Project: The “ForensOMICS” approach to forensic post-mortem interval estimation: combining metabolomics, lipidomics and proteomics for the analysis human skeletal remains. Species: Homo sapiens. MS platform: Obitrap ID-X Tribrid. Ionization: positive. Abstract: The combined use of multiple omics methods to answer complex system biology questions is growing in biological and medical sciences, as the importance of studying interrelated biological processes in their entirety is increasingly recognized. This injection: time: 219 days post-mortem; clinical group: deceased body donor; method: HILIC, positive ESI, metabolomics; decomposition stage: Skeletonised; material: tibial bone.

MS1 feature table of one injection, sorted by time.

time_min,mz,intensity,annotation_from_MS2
1.73,578.416,8.8e5,
1.73,336.310,8.7e5,
1.73,622.442,8.6e5,
1.73,681.993,8.6e5,
1.73,702.498,8.6e5,
1.73,747.530,8.5e5,
1.73,130.159,8.5e5,
1.73,378.357,8.4e5,
1.73,592.432,8.3e5,
1.73,336.325,8.1e5,
1.73,600.429,8.0e5,
1.73,669.481,8.0e5,
1.73,554.461,7.9e5,
1.73,391.341,7.8e5,
1.73,645.462,7.8e5,
1.73,363.310,7.4e5,
1.73,791.556,7.2e5,
1.73,347.315,7.0e5,
1.73,769.543,7.0e5,
1.73,571.928,6.9e5,
1.73,412.389,6.6e5,
1.73,155.046,6.5e5,
1.73,432.279,6.4e5,
1.73,666.469,6.3e5,
1.73,644.456,6.3e5,
1.73,312.229,6.2e5,
1.73,714.570,6.1e5,
1.73,151.096,6.0e5,
1.73,746.525,6.0e5,
1.73,476.305,6.0e5,
1.73,556.403,5.9e5,
1.73,540.446,5.8e5,
1.73,727.533,5.4e5,
1.73,173.459,5.4e5,
1.73,325.224,5.3e5,
1.73,529.406,5.3e5,
1.73,724.511,5.2e5,
1.73,520.331,5.2e5,
1.73,507.270,5.2e5,
1.73,598.487,5.2e5,
1.73,534.390,5.1e5,
1.73,784.530,5.1e5,
1.73,557.410,5.0e5,
1.73,410.373,4.9e5,
1.73,557.437,4.8e5,
1.73,733.514,4.6e5,
1.73,370.295,4.6e5,
1.73,712.004,4.5e5,
1.73,513.411,4.4e5,
1.73,548.406,4.4e5,
1.73,750.546,4.3e5,
1.73,329.004,4.3e5,
1.73,337.200,4.3e5,
1.73,758.596,4.2e5,
1.73,354.284,4.0e5,
1.73,768.537,3.9e5,
1.73,755.528,3.7e5,
1.73,990.726,3.6e5,
1.73,813.570,3.5e5,
1.73,601.463,3.5e5,
1.73,751.549,3.4e5,
1.73,777.542,3.3e5,
1.73,594.443,3.3e5,
1.73,660.482,3.3e5,
1.73,441.354,3.3e5,
1.73,564.357,3.2e5,
1.73,874.643,3.1e5,
1.73,452.357,3.1e5,
1.73,327.007,3.0e5,
1.73,776.472,3.0e5,
1.73,607.432,2.9e5,
1.73,341.266,2.7e5,
1.73,732.445,2.7e5,
1.73,687.430,2.7e5,
1.73,414.321,2.6e5,
1.73,580.513,2.6e5,
1.73,645.490,2.6e5,
1.73,326.377,2.6e5,
1.73,835.582,2.5e5,
1.73,443.334,2.5e5,
1.73,289.273,2.5e5,
1.73,431.383,2.5e5,
1.73,624.539,2.5e5,
1.73,642.512,2.4e5,
1.73,573.432,2.4e5,
1.73,691.463,2.4e5,
1.73,572.431,2.4e5,
1.73,133.101,2.3e5,C10H13+
1.73,322.258,2.3e5,
1.75,322.294,3.3e5,
1.76,728.586,6.4e6,
1.76,612.503,3.1e6,
1.76,438.378,2.1e6,
1.76,305.268,9.0e5,
1.76,277.127,3.4e5,
1.76,864.523,2.7e5,
1.76,328.320,2.6e5,
1.76,772.612,8.5e6,
1.76,700.555,4.9e6,
1.76,656.529,4.1e6,
1.76,482.404,2.5e6,
1.76,291.252,1.1e6,
1.76,424.363,9.9e5,
1.76,584.472,5.2e5,
1.76,307.247,5.0e5,
1.76,157.049,2.7e5,
1.76,203.091,2.3e5,
1.77,816.638,1.0e7,
1.77,468.388,1.3e6,
1.77,672.409,5.0e5,
1.77,308.279,4.9e5,
1.77,908.549,3.1e5,
1.77,628.383,2.7e5,
1.78,904.690,1.4e7,
1.78,860.664,1.3e7,
1.78,788.607,7.7e6,
1.78,744.581,6.2e6,
1.78,526.430,2.9e6,
1.78,570.456,2.7e6,
1.78,614.482,1.9e6,
1.78,512.414,1.7e6,
1.78,249.205,1.5e6,
1.78,556.440,1.3e6,
1.78,716.435,7.3e5,
1.78,628.498,4.6e5,
1.78,996.602,4.3e5,
1.78,672.524,4.0e5,
1.78,952.575,3.9e5,
1.78,590.425,3.9e5,
1.78,546.399,3.2e5,
1.78,173.153,3.1e5,
1.78,291.216,2.9e5,
1.78,532.383,2.7e5,
1.78,628.463,2.4e5,
1.78,672.488,2.3e5,
1.79,948.717,1.1e7,
1.79,483.376,9.6e6,
1.79,832.633,7.3e6,
1.79,760.461,8.1e5,
1.79,474.862,7.6e5,
1.79,551.344,5.5e5,
1.79,158.153,3.7e5,
1.79,300.289,3.3e5,
1.79,634.451,2.8e5,
1.79,716.550,2.7e5,
1.79,541.417,2.3e5,
1.80,505.389,2.1e7,
1.80,469.360,4.7e6,
1.80,496.876,7.6e5,
1.80,460.847,6.8e5,
1.80,293.195,4.6e5,
1.80,678.477,3.4e5,
1.81,518.888,7.2e5,
1.81,573.357,5.0e5,
1.82,549.414,3.8e7,
1.82,527.401,3.1e7,
1.82,992.743,8.0e6,
1.82,876.659,7.6e6,
1.82,920.686,7.0e6,
1.82,964.712,6.4e6,
1.82,395.363,1.9e6,
1.82,658.509,1.5e6,
1.82,848.513,1.2e6,
1.82,702.534,1.0e6,
1.82,804.487,8.9e5,
1.82,600.467,8.9e5,
1.82,644.493,7.6e5,
1.82,595.370,6.8e5,
1.82,562.915,5.6e5,
1.82,453.416,4.5e5,
1.82,722.504,4.1e5,
1.82,585.442,3.2e5,
1.82,524.321,2.9e5,
1.82,804.602,2.7e5,
1.83,571.427,4.5e7,
1.83,513.386,1.8e7,
1.83,491.373,1.3e7,
1.83,892.540,1.1e6,
1.83,746.560,7.8e5,
1.83,688.519,7.2e5,
1.83,482.860,6.9e5,
1.83,584.927,6.7e5,
1.83,540.901,6.3e5,
1.83,617.383,5.0e5,
1.83,732.545,4.6e5,
1.83,526.886,4.2e5,
1.83,568.347,3.8e5,
1.83,766.529,3.5e5,
1.83,548.899,2.9e5,
1.83,629.469,2.9e5,
1.83,607.456,2.7e5,
1.84,593.441,4.9e7,
1.84,535.399,2.1e7,
1.84,228.195,2.5e6,
1.84,936.565,1.0e6,
1.84,499.313,7.7e5,
1.84,504.873,7.0e5,
1.84,606.941,6.6e5,
1.84,790.586,5.9e5,
1.84,651.480,3.8e5,
1.84,639.396,3.4e5,
1.84,477.357,3.0e5,
1.84,217.161,3.0e5,C12H25OS+
1.85,637.467,6.3e7,
1.85,615.453,5.7e7,
1.85,579.425,2.9e7,
1.85,557.412,2.7e7,
1.85,344.225,9.6e5,
1.85,656.399,9.1e5,C34H58NO11+
1.85,980.591,8.6e5,
1.85,700.425,8.6e5,
1.85,612.373,5.4e5,
1.85,499.371,4.0e5,
1.85,683.422,2.4e5,
1.86,659.480,5.0e7,
1.86,601.438,2.2e7,
1.86,543.339,1.2e6,
1.86,521.326,1.1e6,
1.86,628.954,6.8e5,
1.86,330.209,6.3e5,
1.86,570.913,6.0e5,
1.86,661.410,2.9e5,
1.87,681.492,3.3e7,
1.87,565.352,9.8e5,
1.87,650.966,8.4e5,
1.87,437.373,6.5e5,
1.87,672.980,4.9e5,
1.87,521.383,4.2e5,
1.87,608.447,2.6e5,
1.87,703.505,3.2e7,
1.87,623.451,2.0e7,
1.87,645.464,1.9e7,
1.87,587.365,8.4e5,
1.87,744.451,6.8e5,
1.88,565.410,4.0e5,
1.89,725.519,3.1e7,
1.89,667.477,2.0e7,
1.89,519.041,1.9e6,
1.89,609.378,1.0e6,
1.89,262.062,5.8e5,
1.89,658.965,4.7e5,
1.89,609.435,3.9e5,
1.89,717.510,3.2e5,
1.89,739.018,2.7e5,
1.90,769.544,3.6e7,
1.90,747.532,3.4e7,
1.90,791.557,3.1e7,
1.90,711.503,2.6e7,
1.90,689.490,2.6e7,
1.90,733.516,2.3e7,
1.90,814.072,1.7e7,
1.90,533.716,8.6e6,
1.90,173.460,4.4e6,
1.90,832.503,1.4e6,
1.90,920.555,1.3e6,
1.90,788.477,1.3e6,
1.90,876.529,1.3e6,
1.90,877.532,1.3e6,
1.90,631.391,9.3e5,
1.90,653.461,7.1e5,
1.90,207.158,6.1e5,
1.90,316.193,5.7e5,
1.90,761.545,4.7e5,
1.90,620.490,2.9e5,
1.91,548.392,1.3e7,
1.91,469.295,1.5e6,
1.91,509.697,7.6e5,
1.91,631.448,7.5e5,
1.91,543.052,7.4e5,
1.91,653.404,6.3e5,
1.91,557.389,4.5e5,
1.92,524.373,4.4e6,
1.92,528.040,8.0e5,
1.92,675.417,4.8e5,
1.92,610.381,2.8e5,
1.93,813.570,1.8e7,
1.93,755.529,1.7e7,
1.93,777.542,1.4e7,
1.93,799.555,1.2e7,
1.93,835.583,1.2e7,
1.93,577.742,1.1e7,
1.93,857.596,1.1e7,
1.93,592.418,1.1e7,
1.93,563.067,1.1e7,
1.93,879.610,8.8e6,
1.93,821.568,8.5e6,
1.93,539.048,7.6e6,
1.93,901.623,5.8e6,
1.93,535.334,2.0e6,
1.93,513.321,1.8e6,
1.93,491.308,1.6e6,
1.93,719.501,6.6e5,
1.93,697.487,5.8e5,
1.93,675.976,4.9e5,
1.93,719.444,4.8e5,
1.93,309.226,4.4e5,
1.94,607.093,1.1e7,
1.94,568.399,8.4e6,
1.94,553.724,7.5e6,
1.94,583.074,7.4e6,
1.94,621.769,7.3e6,
1.94,636.444,6.1e6,
1.94,843.581,6.1e6,
1.94,923.636,5.3e6,
1.94,865.594,4.1e6,
1.94,945.649,3.8e6,
1.94,579.359,1.9e6,
1.94,557.347,1.8e6,
1.94,947.155,7.3e5,
1.94,637.781,7.3e5,
1.94,741.513,5.4e5,
1.94,764.029,5.0e5,
1.94,965.584,4.6e5,
1.95,597.749,5.2e6,
1.95,651.119,4.3e6,
1.95,665.795,2.7e6,
1.95,173.463,1.6e6,
1.95,518.697,5.3e5,
1.95,572.401,3.3e5,
1.95,209.153,2.6e5,
1.95,559.389,2.5e5,
1.96,612.425,3.3e6,
1.96,887.607,2.8e6,
1.96,680.470,2.2e6,
1.96,909.620,2.0e6,
1.96,967.662,1.6e6,
1.96,601.373,1.3e6,
1.96,989.675,1.2e6,
1.96,623.385,8.2e5,
1.96,953.646,7.3e5,
1.96,596.363,2.8e5,
1.97,226.179,2.8e6,
1.97,627.100,2.4e6,
1.97,251.184,2.0e6,
1.97,641.775,1.9e6,
1.97,656.451,1.5e6,
1.97,695.145,1.4e6,
1.97,671.461,1.3e6,
1.97,931.633,1.3e6,
1.97,685.801,1.1e6,
1.97,709.821,9.7e5,
1.97,724.496,7.1e5,
1.97,671.795,6.9e5,
1.97,667.412,6.2e5,
1.97,700.477,5.2e5,
1.97,715.152,5.0e5,
1.97,997.673,4.7e5,
1.97,562.724,3.8e5,
1.97,977.164,3.3e5,
1.97,227.163,3.2e5,
1.97,453.368,2.8e5,
1.97,245.128,2.6e5,
1.97,696.482,2.5e5,
1.97,266.172,2.4e5,
1.97,244.190,6.9e5,C13H26NO3+
1.97,728.441,3.9e5,
1.97,645.900,3.8e5,
1.97,419.336,3.4e5,
1.97,689.424,3.4e5,
1.97,715.486,3.1e5,
1.97,730.162,2.3e5,
1.98,461.290,8.5e5,
1.98,439.277,5.9e5,
1.98,772.466,5.4e5,
1.98,527.329,4.9e5,
1.98,739.172,4.0e5,
1.98,816.492,3.9e5,
1.98,593.367,3.6e5,
1.98,711.439,3.3e5,
1.98,860.518,3.0e5,
1.98,417.264,2.6e5,
1.98,948.571,2.5e5,
1.99,326.377,5.0e6,
1.99,483.303,6.4e5,
1.99,505.316,4.9e5,
1.99,571.354,3.3e5,
1.99,549.342,3.3e5,
1.99,744.560,3.1e5,
1.99,251.163,2.8e5,
1.99,212.164,2.7e5,
1.99,904.544,2.3e5,
2.00,304.299,1.8e6,
2.00,144.982,1.7e6,
2.00,200.237,6.2e5,
2.00,332.330,6.2e5,
2.00,230.247,5.8e5,
2.00,214.252,5.2e5,
2.00,146.980,5.0e5,
2.00,298.346,4.5e5,
2.00,237.169,4.5e5,C11H25O5+
2.00,256.299,4.4e5,
2.00,385.379,3.6e5,
2.00,242.283,3.0e5,
2.00,687.405,2.7e5,
2.00,281.195,2.5e5,
2.00,904.691,2.4e5,
2.00,195.137,2.3e5,
2.02,268.175,2.8e5,
2.03,300.289,8.1e5,C18H38NO2+
2.03,495.813,3.4e5,
